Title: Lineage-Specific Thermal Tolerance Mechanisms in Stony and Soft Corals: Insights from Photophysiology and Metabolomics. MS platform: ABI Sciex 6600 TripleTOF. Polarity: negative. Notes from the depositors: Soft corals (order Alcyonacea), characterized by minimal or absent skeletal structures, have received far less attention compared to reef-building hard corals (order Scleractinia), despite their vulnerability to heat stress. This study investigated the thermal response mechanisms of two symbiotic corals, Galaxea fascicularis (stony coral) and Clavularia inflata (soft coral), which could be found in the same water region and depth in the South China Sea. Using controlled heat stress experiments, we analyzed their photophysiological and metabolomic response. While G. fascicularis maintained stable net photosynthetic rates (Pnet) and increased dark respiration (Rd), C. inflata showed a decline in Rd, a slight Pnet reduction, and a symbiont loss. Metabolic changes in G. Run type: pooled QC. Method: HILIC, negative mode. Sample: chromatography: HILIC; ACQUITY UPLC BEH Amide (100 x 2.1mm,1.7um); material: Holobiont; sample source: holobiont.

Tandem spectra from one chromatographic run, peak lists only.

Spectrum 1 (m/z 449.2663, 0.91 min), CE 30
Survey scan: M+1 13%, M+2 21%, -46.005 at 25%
78.9175 <445>, 80.9182 <330>, 80.9645 <120>, 87.0085 <311>, 112.0380 <336>, 129.0201 <885>, 169.1190 <174>, 211.1319 <291>, 241.1782 <156>, 241.1874 <52>, 293.1712 <1000>, 312.2912 <295>, 317.2483 <357>, 321.2449 <329>, 325.2037 <993>, 333.2337 <183>, 333.2414 <305>, 345.2414 <186>, 347.2509 <249>, 393.1202 <132>, 413.2842 <68>

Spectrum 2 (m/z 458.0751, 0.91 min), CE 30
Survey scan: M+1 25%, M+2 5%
78.9187 <100>, 80.9166 <891>, 126.0558 <1000>, 286.1077 <40>, 330.1145 <81>, 332.1625 <119>

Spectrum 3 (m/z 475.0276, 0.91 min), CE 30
61.9905 <267>, 78.9199 <1000>, 80.9173 <256>, 112.0397 <336>, 143.0517 <78>, 150.0330 <80>, 224.0777 <98>, 276.1227 <145>, 339.3221 <262>

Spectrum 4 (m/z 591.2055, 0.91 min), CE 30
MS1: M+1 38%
78.9184 <967>, 80.9173 <1000>

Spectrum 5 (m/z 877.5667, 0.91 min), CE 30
80.9161 <24>, 375.2288 <11>, 781.5965 <249>, 783.6177 <15>, 800.5428 <13>, 850.5571 <108>, 877.5716 <1000>

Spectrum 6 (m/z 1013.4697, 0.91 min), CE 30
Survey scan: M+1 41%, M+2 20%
78.9179 <33>, 80.9169 <118>, 227.0251 <7>, 824.4944 <17>, 877.5586 <58>, 1013.4778 <1000>

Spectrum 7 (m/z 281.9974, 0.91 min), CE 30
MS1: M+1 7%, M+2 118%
78.9189 <1000>

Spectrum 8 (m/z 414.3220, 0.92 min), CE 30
78.9184 <140>, 167.1421 <51>, 168.1477 <47>, 169.1215 <85>, 170.1232 <64>, 173.0005 <46>, 183.1382 <70>, 211.1330 <77>, 212.1357 <120>, 239.1607 <61>, 240.1716 <104>, 241.1810 <76>, 242.1872 <99>, 248.1836 <43>, 249.1856 <118>, 250.1877 <149>, 255.1575 <58>, 256.1654 <97>, 275.1651 <51>, 276.1659 <76>, 282.2161 <74>, 284.2249 <49>, 284.2380 <67>, 293.1731 <344>, 294.1793 <826>, 307.1852 <45>, 320.2618 <55>, 321.2435 <65>, 322.2450 <536>, 325.2018 <262>, 326.2017 <1000>, 334.2420 <89>, 336.2575 <56>, 346.2492 <476>, 348.2632 <91>, 364.2577 <241>

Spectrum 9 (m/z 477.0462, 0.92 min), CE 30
78.9185 <1000>, 80.9165 <105>

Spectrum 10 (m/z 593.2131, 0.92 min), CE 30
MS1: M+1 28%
78.9168 <40>, 80.9165 <1000>, 227.0234 <107>, 564.3266 <61>

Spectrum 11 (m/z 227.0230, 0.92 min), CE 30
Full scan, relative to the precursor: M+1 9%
96.9608 <1000>, 227.0255 <794>

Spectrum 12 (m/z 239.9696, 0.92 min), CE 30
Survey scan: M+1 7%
80.9171 <1000>

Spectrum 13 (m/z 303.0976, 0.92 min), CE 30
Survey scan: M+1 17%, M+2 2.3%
65.9990 <77>, 78.9193 <44>, 87.0086 <1000>, 112.0387 <53>, 130.0483 <45>, 132.0590 <40>, 144.0424 <75>, 148.0408 <45>, 156.0455 <112>, 158.0662 <53>, 159.0409 <110>, 165.0537 <99>, 169.0409 <45>, 172.0374 <56>, 173.0266 <46>, 173.0585 <52>, 174.0587 <43>, 183.0494 <64>, 188.0428 <61>, 188.0694 <48>, 200.0331 <92>, 200.0465 <56>, 201.0595 <78>, 203.0789 <43>, 205.0838 <64>, 216.0265 <40>, 219.0667 <59>, 227.0462 <53>, 246.0768 <106>, 249.0741 <220>

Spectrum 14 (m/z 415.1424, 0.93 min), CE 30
78.9189 <1000>, 80.9166 <402>, 294.1805 <41>, 295.1776 <59>

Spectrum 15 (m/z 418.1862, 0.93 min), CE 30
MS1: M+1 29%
78.9154 <169>, 80.9161 <1000>, 109.0285 <73>, 112.0397 <216>, 123.0393 <62>, 138.0297 <74>, 139.0406 <66>, 183.1005 <323>, 229.0021 <128>, 287.1329 <72>, 293.1480 <96>, 305.1446 <49>

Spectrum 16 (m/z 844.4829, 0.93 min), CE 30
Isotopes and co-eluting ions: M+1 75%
750.5440 <1000>, 844.4938 <139>

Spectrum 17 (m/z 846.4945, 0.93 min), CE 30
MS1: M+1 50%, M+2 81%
750.5385 <406>, 752.5568 <1000>, 846.5007 <218>

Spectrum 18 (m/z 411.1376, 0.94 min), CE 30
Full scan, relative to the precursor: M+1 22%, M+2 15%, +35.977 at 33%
41.9982 <217>, 45.0037 <65>, 89.0218 <81>, 97.0299 <74>, 99.0446 <113>, 99.0820 <113>, 110.0183 <79>, 112.0389 <177>, 124.0391 <324>, 129.0164 <86>, 148.0415 <92>, 149.1010 <145>, 156.0667 <1000>, 158.0585 <106>, 172.0388 <311>, 178.0524 <115>, 185.0598 <66>, 202.0496 <161>, 227.0401 <73>, 229.1401 <65>, 231.0775 <115>, 234.0701 <99>, 246.0746 <152>, 248.0923 <195>, 248.9747 <357>, 251.0913 <103>, 261.0887 <87>, 273.0836 <322>, 275.0665 <528>, 276.0912 <90>, 278.0902 <108>, 291.1009 <92>, 294.0944 <74>, 303.1097 <150>, 303.8923 <103>, 321.1092 <174>

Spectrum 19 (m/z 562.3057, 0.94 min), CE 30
78.9570 <11>, 112.0411 <14>, 152.9986 <20>, 401.2488 <38>, 419.2556 <130>, 562.3120 <1000>

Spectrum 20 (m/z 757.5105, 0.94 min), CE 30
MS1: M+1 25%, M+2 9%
757.3995 <8>, 757.5135 <1000>, 757.5996 <11>

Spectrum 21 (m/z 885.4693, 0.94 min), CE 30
328.2356 <193>, 681.4841 <74>, 682.4560 <167>, 707.5049 <113>, 708.4998 <492>, 709.4883 <227>, 709.5183 <284>, 757.4814 <59>, 757.5045 <821>, 757.5451 <293>, 767.5657 <118>, 767.5885 <276>, 789.5331 <200>, 791.5220 <300>, 791.5537 <1000>, 851.5914 <373>

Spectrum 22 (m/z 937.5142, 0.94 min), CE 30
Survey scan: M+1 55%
609.2649 <8>, 723.5075 <17>, 723.5424 <8>, 748.5050 <15>, 778.5605 <5>, 807.5161 <7>, 885.4961 <11>, 934.3904 <7>, 937.5156 <1000>

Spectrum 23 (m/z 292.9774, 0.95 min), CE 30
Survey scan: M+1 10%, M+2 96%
78.9192 <1000>

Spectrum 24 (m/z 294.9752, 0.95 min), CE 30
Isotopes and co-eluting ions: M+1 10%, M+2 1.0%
80.9172 <1000>

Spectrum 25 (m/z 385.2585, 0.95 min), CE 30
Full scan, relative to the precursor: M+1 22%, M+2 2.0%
124.0402 <60>, 139.1133 <96>, 169.1239 <49>, 211.1350 <51>, 213.1497 <80>, 221.1525 <407>, 227.1304 <81>, 237.1493 <47>, 253.1821 <67>, 265.1426 <796>, 293.2123 <231>, 297.1690 <1000>, 305.2108 <64>, 317.2113 <69>, 335.2195 <45>

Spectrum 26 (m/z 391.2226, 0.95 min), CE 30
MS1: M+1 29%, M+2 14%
80.9170 <40>, 152.9967 <86>, 177.0302 <52>, 248.9784 <53>, 255.2293 <1000>

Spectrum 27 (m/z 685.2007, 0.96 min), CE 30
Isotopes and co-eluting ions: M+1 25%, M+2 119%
78.9185 <162>, 536.2922 <67>, 561.2484 <1000>, 685.2086 <671>

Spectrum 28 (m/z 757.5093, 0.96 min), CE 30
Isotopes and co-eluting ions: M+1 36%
521.2801 <6>, 757.5137 <1000>

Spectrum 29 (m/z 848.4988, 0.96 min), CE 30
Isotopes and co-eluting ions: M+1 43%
752.5612 <1000>, 754.5742 <202>, 848.5039 <158>

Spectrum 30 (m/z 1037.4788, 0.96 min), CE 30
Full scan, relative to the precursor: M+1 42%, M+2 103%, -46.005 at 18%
78.9187 <66>, 80.9161 <25>, 848.4846 <31>, 848.5673 <13>, 865.4721 <7>, 865.5128 <46>, 865.5516 <7>, 1037.4761 <1000>

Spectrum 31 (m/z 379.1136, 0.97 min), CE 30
41.9989 <263>, 64.9697 <151>, 78.9187 <1000>, 80.9151 <506>, 84.0131 <287>, 95.0499 <122>, 96.0143 <245>, 96.0224 <123>, 129.0174 <213>, 139.0278 <737>, 154.0604 <311>, 158.8442 <236>, 166.0512 <242>, 180.8240 <504>, 182.8305 <169>, 214.0528 <274>, 220.1408 <371>, 221.0552 <140>, 251.0826 <495>

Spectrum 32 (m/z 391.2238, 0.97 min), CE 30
152.9955 <43>, 248.9742 <45>, 255.2303 <1000>

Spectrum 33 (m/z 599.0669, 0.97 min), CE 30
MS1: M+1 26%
78.9179 <137>, 80.9173 <608>, 123.0084 <121>, 123.0206 <57>, 137.0213 <68>, 152.9920 <80>, 204.0256 <110>, 204.0356 <110>, 227.0273 <78>, 248.0544 <1000>, 250.0721 <183>, 254.0688 <103>, 279.0558 <107>, 342.1094 <119>, 375.2362 <75>, 385.1204 <50>, 392.0932 <854>, 392.1193 <178>, 393.2316 <102>, 536.2966 <879>, 572.3094 <431>, 599.0676 <189>

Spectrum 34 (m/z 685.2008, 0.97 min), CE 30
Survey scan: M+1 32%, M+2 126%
78.9190 <117>, 561.2498 <1000>, 685.2039 <558>

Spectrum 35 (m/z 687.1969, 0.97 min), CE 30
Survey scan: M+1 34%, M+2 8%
80.9166 <140>, 561.2515 <1000>, 563.2574 <74>, 605.2768 <49>, 687.2061 <460>

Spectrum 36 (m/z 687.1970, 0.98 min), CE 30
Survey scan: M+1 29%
80.9157 <100>, 561.2491 <1000>, 563.2581 <59>, 687.1999 <428>

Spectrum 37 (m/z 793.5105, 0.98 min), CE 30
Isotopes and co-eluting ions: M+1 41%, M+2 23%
752.5518 <9>, 752.5798 <5>, 790.9872 <5>, 793.5126 <1000>

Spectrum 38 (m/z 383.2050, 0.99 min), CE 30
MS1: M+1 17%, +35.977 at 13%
78.9189 <63>, 80.9194 <52>, 97.0319 <111>, 125.0626 <61>, 138.0585 <42>, 141.0933 <46>, 169.0508 <138>, 175.1060 <43>, 258.0575 <109>, 329.2437 <47>, 347.2572 <1000>, 365.2624 <98>, 377.2393 <50>

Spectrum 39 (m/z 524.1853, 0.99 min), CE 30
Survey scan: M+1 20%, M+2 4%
112.0401 <49>, 124.0421 <135>, 143.0311 <75>, 156.0672 <1000>, 250.0726 <144>, 317.2194 <50>, 331.2646 <238>, 335.2214 <274>, 524.1929 <64>

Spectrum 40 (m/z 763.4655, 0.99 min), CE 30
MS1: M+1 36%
763.4703 <1000>
